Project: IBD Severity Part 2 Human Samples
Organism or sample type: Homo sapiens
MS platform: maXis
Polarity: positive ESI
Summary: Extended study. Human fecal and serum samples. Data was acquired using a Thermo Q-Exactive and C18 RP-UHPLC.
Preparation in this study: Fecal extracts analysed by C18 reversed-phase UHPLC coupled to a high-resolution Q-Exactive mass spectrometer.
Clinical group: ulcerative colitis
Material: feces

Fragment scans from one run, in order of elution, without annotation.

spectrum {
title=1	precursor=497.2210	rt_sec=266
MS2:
106.032,0.06 107.050,0.07 121.102,0.06 124.077,0.06 159.113,0.08
166.089,0.05 227.144,0.10 227.179,0.05 255.215,0.11 287.165,0.06
328.100,0.06 337.255,0.10 380.332,1.00 381.337,0.23 398.343,0.23
399.348,0.08 416.350,0.12 435.281,0.05 436.096,0.05 451.243,0.05
462.263,0.07 482.277,0.05 495.199,0.10 497.217,0.23
}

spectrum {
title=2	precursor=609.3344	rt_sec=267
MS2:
162.094,0.05 180.103,1.00 181.106,0.08 289.156,0.07 301.075,0.04
303.171,0.76 304.176,0.25 341.107,0.04 345.143,0.04 347.161,0.07
357.183,0.16 358.187,0.29 391.349,0.04 445.228,0.07 464.216,0.08
482.261,0.08 483.281,0.06 484.240,0.07 507.168,0.07 526.173,0.08
527.177,0.07 555.247,0.05 591.323,0.05 607.303,0.04 607.360,0.08
609.333,0.07
}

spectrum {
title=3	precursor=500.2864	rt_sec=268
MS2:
337.253,0.04 380.333,1.00 381.335,0.27 382.342,0.06 500.280,0.87
}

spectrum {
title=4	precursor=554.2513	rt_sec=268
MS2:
245.127,0.02 249.001,0.02 301.078,0.03 323.146,0.02 328.095,0.02
339.170,0.02 361.027,0.02 453.162,0.02 500.213,0.02 502.263,0.03
536.233,0.12 537.135,0.02 537.244,0.04 538.237,0.02 554.245,1.00
}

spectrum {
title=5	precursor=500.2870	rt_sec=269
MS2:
126.021,0.04 166.085,0.04 225.089,0.05 338.077,0.05 380.334,1.00
381.334,0.28 382.352,0.10
}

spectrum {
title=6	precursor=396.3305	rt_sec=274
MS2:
107.049,0.31 107.086,0.03 108.081,0.23 120.080,0.03 124.076,0.03
126.092,0.07 150.091,0.10 166.087,0.04 168.103,0.57 169.105,0.04
212.104,0.03 233.165,0.04 272.128,0.05 274.143,0.10 275.174,0.03
293.185,0.04 365.983,0.03 396.327,1.00
}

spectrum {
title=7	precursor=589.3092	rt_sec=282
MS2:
272.990,0.04 299.139,0.22 301.155,0.08 314.161,0.06 343.163,0.09
348.209,0.14 349.153,0.04 355.257,0.05 392.194,0.05 395.231,0.07
405.208,0.07 413.240,0.05 421.238,0.10 422.245,0.06 429.229,0.04
447.212,0.05 448.215,0.04 462.207,0.07 463.211,0.17 464.217,0.63
465.222,0.36 466.233,1.00 467.233,0.22 511.208,0.04 527.190,0.04
558.029,0.05 587.282,0.06 589.301,0.15
}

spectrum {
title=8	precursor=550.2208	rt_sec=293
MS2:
180.093,0.05 277.101,0.04 300.174,0.05 301.151,0.04 309.264,0.04
393.207,0.06 395.252,0.05 411.222,0.35 421.673,0.04 429.235,0.28
432.230,0.04 447.244,0.93 448.244,0.23 449.247,0.08 453.256,0.04
475.343,0.05 509.189,0.16 510.200,0.10 511.202,0.09 513.294,0.04
527.197,1.00 528.203,0.25 529.199,0.11 530.320,0.05 545.212,0.29
547.355,0.07 548.336,0.05 548.363,0.07
}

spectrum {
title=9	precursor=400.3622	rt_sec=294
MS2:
98.096,0.03 398.341,0.22 400.358,1.00
}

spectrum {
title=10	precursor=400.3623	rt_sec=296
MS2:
98.096,0.03 398.343,0.53 400.358,1.00
}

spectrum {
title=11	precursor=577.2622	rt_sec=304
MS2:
135.081,0.05 148.003,0.05 166.087,0.17 167.090,0.04 283.061,0.04
291.174,0.06 303.170,0.04 304.115,0.06 406.030,0.04 434.166,0.09
450.156,0.08 452.171,1.00 453.175,0.31 521.220,0.04 544.301,0.05
}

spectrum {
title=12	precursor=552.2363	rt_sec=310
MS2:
95.086,0.08 135.119,0.07 154.932,0.08 180.103,0.07 201.161,0.09
215.182,0.08 337.166,0.07 395.226,0.67 396.231,0.21 397.233,0.12
413.239,0.75 414.235,0.14 431.245,0.44 432.241,0.13 450.202,0.07
450.268,0.08 493.189,0.87 494.198,0.26 495.192,0.14 495.226,0.13
511.204,1.00 512.204,0.31 513.211,0.11 529.216,0.58 530.223,0.15
531.217,0.09 547.227,0.24 548.220,0.09
}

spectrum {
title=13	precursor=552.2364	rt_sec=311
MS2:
147.117,0.05 357.282,0.06 395.225,0.56 395.294,0.05 396.233,0.22
411.219,0.06 413.237,1.00 414.239,0.23 415.249,0.07 431.248,0.50
432.253,0.10 449.259,0.06 493.194,0.67 494.197,0.16 495.186,0.04
511.204,0.59 512.205,0.20 513.208,0.05 529.215,0.51 530.215,0.09
547.234,0.09
}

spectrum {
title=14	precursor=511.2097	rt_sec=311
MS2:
84.965,0.06 161.131,0.12 165.088,0.06 201.165,0.05 223.064,0.05
251.119,0.05 299.145,0.07 313.144,0.05 319.166,0.06 337.237,0.05
357.281,0.06 379.026,0.06 395.225,0.75 396.231,0.33 397.230,0.06
405.190,0.05 411.216,0.08 413.237,1.00 414.242,0.28 415.240,0.06
431.248,0.42 432.251,0.15 445.192,0.05 449.260,0.06 493.196,0.60
494.199,0.12 495.185,0.06 511.206,0.40
}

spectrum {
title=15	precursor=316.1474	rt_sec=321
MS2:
74.029,0.04 84.960,0.04 124.076,0.16 138.095,0.08 180.103,1.00
181.106,0.17 204.034,0.16 206.051,0.23 222.046,0.08 223.047,0.05
224.060,0.06 225.062,0.08 240.058,0.17 241.153,0.07 242.068,0.08
246.152,0.04 258.073,0.04 262.148,0.04 283.245,0.05
}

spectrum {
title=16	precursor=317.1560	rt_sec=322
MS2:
107.084,0.05 124.078,0.17 180.103,1.00 181.105,0.08 204.034,0.09
206.050,0.15 222.047,0.08 224.059,0.12 240.053,0.10 242.073,0.07
251.089,0.05
}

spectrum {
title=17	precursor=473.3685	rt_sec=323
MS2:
81.071,0.30 95.087,0.36 107.086,0.26 110.107,0.20 135.117,0.21
145.103,0.19 147.115,0.17 149.134,0.26 151.115,0.17 157.104,0.22
161.132,0.17 173.132,0.39 175.112,0.18 187.149,0.20 189.161,0.20
203.144,0.17 213.164,0.18 215.184,0.18 231.138,0.20 395.228,0.37
396.226,0.23 413.235,1.00 414.240,0.25 431.251,0.89 449.262,0.87
454.292,0.17 467.276,0.59 471.308,0.39
}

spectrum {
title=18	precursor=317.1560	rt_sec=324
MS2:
120.079,0.06 124.078,0.06 133.098,0.05 138.091,0.09 166.086,0.05
180.103,1.00 181.106,0.10 204.032,0.21 205.035,0.05 206.053,0.07
207.053,0.04 214.924,0.04 222.046,0.12 224.061,0.07 234.143,0.04
240.054,0.25 242.073,0.07 258.066,0.09 303.167,0.07
}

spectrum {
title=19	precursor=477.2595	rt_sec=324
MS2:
81.070,0.09 110.064,0.06 163.113,0.08 165.096,0.06 180.107,0.10
206.104,0.07 299.138,0.07 309.179,0.06 321.261,0.06 324.100,0.08
395.226,0.19 396.239,0.10 413.231,0.29 414.244,0.15 431.252,0.44
432.249,0.19 449.255,0.43 450.265,0.08 467.276,0.09 475.339,1.00
}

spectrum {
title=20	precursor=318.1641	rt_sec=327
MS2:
81.000,0.05 96.082,0.06 97.102,0.06 120.080,0.09 124.075,0.07
136.115,0.07 180.103,1.00 181.106,0.07 204.034,0.07 206.050,0.32
222.042,0.06 224.060,0.22 240.056,0.05 242.072,0.12
}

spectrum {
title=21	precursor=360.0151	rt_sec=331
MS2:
121.102,0.40 135.120,0.50 139.041,0.33 161.138,0.46 201.165,0.55
245.188,0.55 275.216,0.37 343.223,1.00
}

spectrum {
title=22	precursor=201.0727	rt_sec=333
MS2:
115.054,1.00 116.058,0.06 143.050,0.32 159.045,0.05 171.046,0.11
}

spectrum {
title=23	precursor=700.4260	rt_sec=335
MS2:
308.127,1.00 309.129,0.20 415.283,0.25 416.285,0.08
}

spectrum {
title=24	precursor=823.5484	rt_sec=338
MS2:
286.144,0.02 308.130,0.02 357.278,0.04 413.238,0.04 429.219,0.02
429.259,0.02 430.252,0.02 431.244,0.06 432.254,0.03 437.262,0.04
447.242,0.06 448.249,0.02 449.259,0.05 465.260,0.02 467.267,0.08
468.263,0.02 537.337,0.02 618.380,0.02 626.880,0.02 627.385,0.02
757.530,0.02 787.517,0.04 805.527,0.22 806.534,0.08 807.535,0.03
820.335,0.02 821.526,0.13 823.539,1.00
}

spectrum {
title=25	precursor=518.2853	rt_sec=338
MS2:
395.230,0.17 396.232,0.06 413.237,0.78 414.241,0.20 431.247,1.00
432.252,0.35 433.250,0.05 447.237,0.05 449.258,0.93 450.265,0.20
451.262,0.05 467.267,0.51 468.268,0.15 469.273,0.04 477.247,0.04
495.266,0.08
}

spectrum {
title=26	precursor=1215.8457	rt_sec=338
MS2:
821.520,0.06 822.518,0.04 823.539,1.00 824.542,0.53 825.542,0.15
1215.831,0.11
}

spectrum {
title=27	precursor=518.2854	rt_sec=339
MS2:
395.231,0.21 396.230,0.07 413.238,0.75 414.240,0.17 429.232,0.10
431.248,1.00 432.250,0.37 433.254,0.06 447.248,0.11 449.260,0.94
450.261,0.40 451.266,0.07 465.252,0.10 467.270,0.60 468.272,0.11
495.273,0.05
}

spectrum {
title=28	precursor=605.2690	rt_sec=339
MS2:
308.127,1.00 309.130,0.19 320.127,0.34 321.130,0.06 357.278,0.04
401.756,0.04 410.762,0.05
}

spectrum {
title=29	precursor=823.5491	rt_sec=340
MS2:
371.186,0.06 413.288,0.07 431.241,0.17 435.251,0.25 436.250,0.07
465.246,0.13 467.266,0.07 626.385,0.08 626.899,0.07 791.514,0.09
805.519,0.13 806.523,0.08 819.510,0.08 820.510,0.12 821.524,1.00
}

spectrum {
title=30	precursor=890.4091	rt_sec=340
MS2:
308.127,1.00 309.130,0.17 320.126,0.25 321.133,0.04
}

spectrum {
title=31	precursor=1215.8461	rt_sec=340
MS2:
155.070,0.05 819.508,0.45 820.513,0.25 821.525,1.00 822.523,0.48
823.535,0.40 824.535,0.08 825.531,0.24 826.528,0.15 827.539,0.12
837.533,0.04 1213.816,0.12
}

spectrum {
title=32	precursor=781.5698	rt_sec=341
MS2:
309.259,0.38 310.261,0.07 337.254,0.16 338.259,0.04 355.264,0.59
356.267,0.16 357.274,0.05 373.274,1.00 374.276,0.24 375.280,0.04
391.285,0.63 392.290,0.18
}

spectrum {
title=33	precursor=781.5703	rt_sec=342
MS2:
309.257,0.28 310.266,0.15 337.252,0.16 338.255,0.05 355.265,0.54
356.271,0.18 373.275,1.00 374.278,0.30 391.283,0.55 392.288,0.27
}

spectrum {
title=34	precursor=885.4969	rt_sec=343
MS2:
142.938,0.09 501.225,0.07 527.207,0.24 528.199,0.10 529.194,0.05
545.209,1.00 546.212,0.29 547.209,0.10 563.224,0.21 564.214,0.07
565.228,0.06 885.486,0.12
}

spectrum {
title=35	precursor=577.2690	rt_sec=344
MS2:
81.070,0.04 149.134,0.06 175.149,0.05 189.161,0.04 203.180,0.05
272.995,0.04 397.242,0.46 398.247,0.12 413.132,0.05 415.253,0.61
416.258,0.19 433.264,0.27 434.273,0.06 451.267,0.06 495.208,1.00
496.213,0.26 497.206,0.09 513.219,0.97 514.225,0.37 515.220,0.10
531.226,0.07
}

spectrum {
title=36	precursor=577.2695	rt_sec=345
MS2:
95.085,0.06 109.102,0.06 136.922,0.13 172.945,0.04 236.974,0.05
305.038,0.04 323.047,0.05 349.057,0.05 397.240,0.36 398.244,0.09
399.244,0.04 415.252,0.51 416.256,0.19 433.261,0.34 434.270,0.08
435.267,0.04 451.267,0.05 495.208,0.93 496.214,0.31 497.204,0.09
499.204,0.04 513.221,1.00 514.223,0.32 515.223,0.13 531.227,0.05
}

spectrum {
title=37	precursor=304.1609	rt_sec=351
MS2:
93.070,0.05 103.052,0.08 106.085,0.09 109.100,0.08 119.086,0.07
131.048,0.10 133.103,0.10 135.045,0.08 147.116,0.11 149.137,0.07
159.120,0.06 161.059,0.07 180.104,0.06 220.089,0.05 227.187,0.07
240.060,0.05 270.033,0.06 284.296,0.18 290.108,0.05 294.108,0.09
302.306,1.00
}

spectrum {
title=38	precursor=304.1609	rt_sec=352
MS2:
88.076,0.16 106.086,0.08 284.298,0.17 285.295,0.06 302.306,1.00
}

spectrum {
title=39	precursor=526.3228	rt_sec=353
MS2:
109.102,0.06 121.101,0.06 131.086,0.06 133.102,0.06 136.039,0.06
145.101,0.35 147.117,0.13 149.133,0.12 159.118,0.06 161.133,0.08
173.134,0.05 199.150,0.15 201.166,0.09 213.165,0.10 215.180,0.14
227.180,0.09 229.160,0.09 236.092,0.06 245.153,0.06 309.258,1.00
310.262,0.30 319.242,0.07 337.252,0.22 339.266,0.07 355.264,0.43
356.267,0.12 373.275,0.08 492.313,0.08
}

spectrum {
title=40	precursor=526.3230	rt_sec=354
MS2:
107.086,0.06 109.102,0.05 133.103,0.06 135.116,0.06 136.039,0.07
145.101,0.37 147.117,0.13 149.133,0.13 159.117,0.06 161.131,0.06
173.131,0.05 199.151,0.11 201.162,0.12 213.163,0.09 215.181,0.11
223.149,0.05 227.180,0.05 245.155,0.08 255.175,0.05 309.259,1.00
310.262,0.25 311.264,0.05 319.244,0.09 337.253,0.26 338.256,0.07
355.263,0.44 356.266,0.12 373.277,0.07
}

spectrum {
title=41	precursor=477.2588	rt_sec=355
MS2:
357.171,0.04 375.185,0.07 393.193,0.09 395.224,0.15 411.203,0.28
412.206,0.08 413.239,0.29 414.241,0.08 431.248,0.89 432.253,0.14
434.228,0.05 449.259,1.00 450.261,0.29 451.262,0.04 467.266,0.17
468.273,0.05
}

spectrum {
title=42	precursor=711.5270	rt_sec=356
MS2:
247.173,0.05 319.228,0.27 320.230,0.08 339.270,0.04 357.281,1.00
358.283,0.25 359.287,0.04
}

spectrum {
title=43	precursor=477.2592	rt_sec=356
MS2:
81.069,0.05 121.101,0.06 357.174,0.09 375.185,0.12 393.193,0.10
395.229,0.20 396.237,0.05 411.207,0.47 412.208,0.18 413.236,0.44
414.241,0.15 415.242,0.05 416.214,0.05 431.248,0.78 432.247,0.17
433.250,0.06 434.220,0.07 449.258,1.00 450.264,0.32 451.258,0.05
452.269,0.04 467.270,0.22 468.269,0.07
}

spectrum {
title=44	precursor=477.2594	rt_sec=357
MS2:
109.063,0.07 121.102,0.06 151.078,0.06 187.146,0.07 205.122,0.05
323.217,0.05 357.175,0.17 375.187,0.10 393.207,0.08 395.222,0.14
411.209,0.48 412.207,0.10 413.249,0.12 414.249,0.06 416.214,0.09
431.248,0.85 432.251,0.37 449.258,1.00 450.258,0.18 451.265,0.06
467.268,0.18
}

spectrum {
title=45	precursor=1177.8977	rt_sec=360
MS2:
357.280,0.66 358.283,0.17 375.290,0.34 376.294,0.08 393.301,0.06
767.582,0.10 768.586,0.05 785.593,1.00 786.596,0.51 787.600,0.14
}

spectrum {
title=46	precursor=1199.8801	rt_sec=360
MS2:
415.283,0.65 416.286,0.16 433.293,0.08 807.574,1.00 808.578,0.51
809.581,0.14
}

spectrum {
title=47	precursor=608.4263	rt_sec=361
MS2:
339.270,0.06 357.279,1.00 358.283,0.29 403.269,0.06 412.274,0.12
412.777,0.05 421.278,0.06 431.248,0.05 449.259,0.09 599.414,0.05
599.915,0.05 608.420,0.15
}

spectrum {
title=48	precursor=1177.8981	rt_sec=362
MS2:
357.280,0.73 358.283,0.17 375.290,0.38 376.294,0.10 393.300,0.07
767.582,0.11 768.586,0.06 785.592,1.00 786.595,0.54 787.600,0.15
}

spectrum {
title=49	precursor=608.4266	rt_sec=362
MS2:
339.267,0.06 357.280,1.00 358.283,0.30 359.286,0.05 403.268,0.05
411.265,0.07 412.274,0.12 412.775,0.05 421.277,0.05 421.781,0.04
431.248,0.04 449.256,0.08 599.413,0.05 608.418,0.13
}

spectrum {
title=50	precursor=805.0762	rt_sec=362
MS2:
413.267,0.19 414.270,0.07 415.283,1.00 416.286,0.20 433.294,0.14
608.419,0.20 608.921,0.14 609.423,0.06
}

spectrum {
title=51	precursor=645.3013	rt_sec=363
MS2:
334.142,1.00 335.145,0.22 336.157,0.18 352.153,0.07
}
